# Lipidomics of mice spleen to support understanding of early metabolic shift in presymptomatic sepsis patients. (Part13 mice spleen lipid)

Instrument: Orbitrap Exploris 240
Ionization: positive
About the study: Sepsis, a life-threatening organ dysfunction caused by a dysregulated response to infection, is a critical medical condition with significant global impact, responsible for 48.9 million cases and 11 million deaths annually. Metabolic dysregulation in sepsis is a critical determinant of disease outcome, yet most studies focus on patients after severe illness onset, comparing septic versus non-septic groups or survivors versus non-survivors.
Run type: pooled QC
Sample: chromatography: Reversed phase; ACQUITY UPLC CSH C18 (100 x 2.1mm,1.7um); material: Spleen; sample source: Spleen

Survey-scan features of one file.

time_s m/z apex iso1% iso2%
395 723.143 1.3e7 61 58
395 563.074 1.2e7 - -
395 202.078 1.1e7 11 -
395 728.230 9.7e6 73 -
395 579.106 9.4e6 61 42
396 707.169 1.5e7 - -
397 730.245 4.7e7 68 55
399 759.588 8.0e6 45 13
400 756.554 1.0e7 48 12
401 744.554 1.2e7 47 13
405 703.575 2.5e8 44 11
408 836.199 1.2e7 78 69
411 806.569 8.0e7 50 20
413 912.197 1.6e7 84 73
416 706.538 3.0e7 41 10
424 832.585 1.2e7 54 16
426 836.544 1.3e7 51 17
431 800.322 9.9e6 76 59
432 772.292 3.2e7 66 53
432 667.176 1.7e7 62 49
433 744.260 1.1e9 69 53
433 790.247 7.6e6 80 58
433 202.078 9.6e6 - -
434 760.201 1.6e7 70 57
435 536.165 2.3e7 50 32
440 904.591 3.1e7 52 16
442 782.569 6.9e8 49 13
442 732.554 6.7e7 45 -
442 764.523 3.0e7 47 15
442 804.551 2.4e7 50 15
452 760.201 2.1e8 76 60
452 816.264 1.8e7 72 58
452 857.185 9.8e6 83 75
453 817.194 2.0e7 78 64
453 873.160 9.9e6 80 74
453 686.219 9.2e6 66 53
453 852.230 1.5e8 82 69
453 880.262 4.3e7 78 66
453 894.277 1.6e7 82 69
454 908.293 2.3e7 84 71
